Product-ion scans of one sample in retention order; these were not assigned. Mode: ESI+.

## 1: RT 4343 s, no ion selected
457.10=33
592.30=67
592.95=33
593.25=33
604.00=33
604.60=67
604.83=67
612.90=67
640.40=67
756.90=67
832.10=67
856.80=67
923.07=67
1148.40=100

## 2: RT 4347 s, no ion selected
426.10=33
444.60=33
478.80=67
480.60=33
522.10=33
592.50=33
592.83=67
593.20=33
594.80=33
603.80=33
604.03=67
604.90=100
647.00=67
901.70=67

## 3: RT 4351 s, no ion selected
405.40=33
411.80=33
464.30=33
485.80=33
544.20=33
565.60=33
574.80=33
590.10=33
592.80=100
604.70=100
732.80=67
772.50=67
786.78=67
899.00=67

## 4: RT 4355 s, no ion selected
467.70=50
566.20=50
592.70=50
594.00=50
604.37=100
604.70=100
605.00=50
618.40=50
684.90=50
734.00=50
761.00=50
762.70=50
844.50=50
887.00=100

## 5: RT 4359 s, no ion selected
420.60=50
424.10=100
433.30=50
444.90=50
466.00=50
496.90=50
507.30=50
572.90=50
574.30=50
605.10=100
788.50=100
801.40=100
882.80=100
910.70=100

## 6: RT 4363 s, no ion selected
408.60=33
419.90=33
592.60=67
604.50=100
604.67=67
604.90=100
732.50=67
806.20=67
847.10=100
886.60=67
924.80=67
925.05=67
941.10=67
1077.20=67

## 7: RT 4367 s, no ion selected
430.90=33
446.20=33
484.70=33
489.80=33
494.70=33
514.90=33
530.50=67
576.80=33
592.45=33
592.70=100
602.40=33
830.40=100
886.60=67
1061.30=100

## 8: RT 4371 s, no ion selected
406.10=100
424.40=50
434.60=50
502.30=50
521.10=50
527.10=50
592.60=50
592.80=50
593.05=50
593.60=50
594.30=50
604.70=100
816.70=100
819.10=100

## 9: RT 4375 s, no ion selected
414.50=25
465.60=25
480.00=25
480.40=25
481.60=25
604.58=50
605.00=100
788.10=50
815.73=50
844.30=50
860.90=50
915.60=50
925.10=50
966.60=75

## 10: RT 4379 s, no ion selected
412.30=50
491.50=50
495.70=50
522.40=50
537.00=50
544.10=50
550.30=50
562.80=50
572.60=50
573.30=50
586.80=50
604.33=100
604.67=100
646.57=100

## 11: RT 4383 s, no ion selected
418.60=50
442.10=100
474.00=50
480.60=50
490.60=50
514.90=50
552.10=50
586.00=50
587.60=50
592.40=50
592.90=100
786.70=100
883.83=100
1122.50=100

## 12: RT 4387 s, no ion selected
490.20=17
523.20=17
541.00=17
566.45=17
604.33=33
604.57=100
604.96=67
605.90=33
606.70=33
787.40=33
854.30=33
862.80=33
912.60=33
925.90=33

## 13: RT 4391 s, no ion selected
413.90=50
437.80=50
453.80=100
465.40=50
592.80=100
593.30=100
604.68=100
734.20=100
759.90=100
762.30=100
873.40=100
894.50=100
899.00=100
926.60=100

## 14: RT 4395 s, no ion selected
411.40=50
439.00=50
459.20=50
471.50=50
486.30=50
529.30=50
572.80=50
592.70=50
604.40=100
604.72=100
605.07=100
888.10=100
968.20=100
1171.90=100

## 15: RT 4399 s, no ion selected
424.00=25
451.50=25
475.40=25
504.20=25
551.60=25
592.20=50
593.00=25
594.10=25
604.97=50
696.00=100
758.60=50
786.90=50
811.60=50
856.80=50

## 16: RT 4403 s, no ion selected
414.50=25
454.70=25
480.90=25
497.40=25
550.30=25
564.40=25
587.20=25
592.50=25
592.80=100
593.05=25
604.55=50
872.60=50
886.80=50
887.00=50

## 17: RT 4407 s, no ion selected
437.70=50
440.20=100
478.30=100
480.80=50
485.50=50
488.50=100
545.70=50
592.64=100
604.48=100
790.10=100
862.90=100
873.70=100
885.00=100
887.07=100

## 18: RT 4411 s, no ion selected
435.70=33
439.00=33
453.00=33
457.90=33
482.60=33
501.60=33
512.70=33
519.70=67
573.10=33
592.67=67
593.00=67
624.50=67
860.50=100
886.40=100

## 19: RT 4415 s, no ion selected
423.00=25
439.90=25
452.75=25
484.70=50
494.90=75
604.40=100
606.10=50
732.50=50
816.10=50
857.17=50
886.97=50
1017.20=50
1098.50=50
1124.70=50

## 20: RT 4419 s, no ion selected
408.30=33
423.80=33
475.30=67
480.60=33
482.10=33
496.40=33
506.50=33
532.80=33
562.90=33
563.80=33
604.30=100
604.82=67
775.40=67
887.10=67

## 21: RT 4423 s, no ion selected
452.30=33
475.60=33
480.20=33
486.30=33
604.90=100
605.60=67
788.87=67
795.40=67
886.00=67
887.80=67
888.10=67
909.10=67
1073.60=67
1091.00=67

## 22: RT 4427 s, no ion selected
438.80=33
452.70=33
485.50=67
488.70=33
506.70=33
585.80=67
592.60=100
769.50=67
814.50=100
847.10=100
857.60=67
858.80=100
873.20=67
1178.80=67

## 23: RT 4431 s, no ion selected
446.40=50
457.30=50
480.40=50
480.60=50
493.90=50
524.60=50
604.25=100
604.72=100
604.92=100
605.80=100
631.60=100
719.10=100
775.20=100
1078.30=100

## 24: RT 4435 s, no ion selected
479.60=33
592.70=100
593.10=33
593.45=33
594.40=33
604.70=67
751.20=67
792.50=67
860.30=100
874.00=67
883.10=67
888.20=67
1004.20=67
1197.80=100

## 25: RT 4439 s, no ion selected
428.60=33
488.70=17
515.10=17
528.60=17
560.50=17
588.10=17
592.40=33
592.73=33
593.00=17
604.53=100
604.86=67
605.30=33
860.00=50
899.20=33

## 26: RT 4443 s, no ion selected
419.90=50
448.70=50
454.50=50
462.70=50
466.80=50
508.50=50
517.70=50
521.90=50
592.43=100
733.00=100
832.10=100
886.40=100
886.80=100
1047.20=100

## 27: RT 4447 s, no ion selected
454.20=33
465.60=33
480.70=33
481.60=67
601.10=67
604.70=67
605.10=67
620.70=67
858.63=67
858.77=67
859.00=100
886.83=67
895.30=67
902.80=67

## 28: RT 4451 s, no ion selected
412.00=20
412.90=20
420.30=20
432.50=20
435.40=20
480.80=40
604.70=100
605.17=40
605.70=60
606.50=40
761.70=40
858.57=40
859.27=40
887.00=40

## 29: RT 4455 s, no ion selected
498.20=33
519.30=33
529.40=33
592.55=33
604.30=67
604.55=33
604.62=67
604.90=33
605.60=33
713.50=67
759.00=67
820.00=67
860.10=100
861.90=67

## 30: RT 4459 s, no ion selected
463.90=50
480.30=50
504.60=50
523.20=50
564.80=50
587.10=50
592.33=100
592.47=100
592.70=50
604.50=100
776.90=100
859.37=100
859.70=100
861.20=100

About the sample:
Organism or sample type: Mus musculus
Acquired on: ABI Sciex 4000 QTrap
Material: cultured mouse embryonic fibroblasts
Method: reversed phase, PC detection
Run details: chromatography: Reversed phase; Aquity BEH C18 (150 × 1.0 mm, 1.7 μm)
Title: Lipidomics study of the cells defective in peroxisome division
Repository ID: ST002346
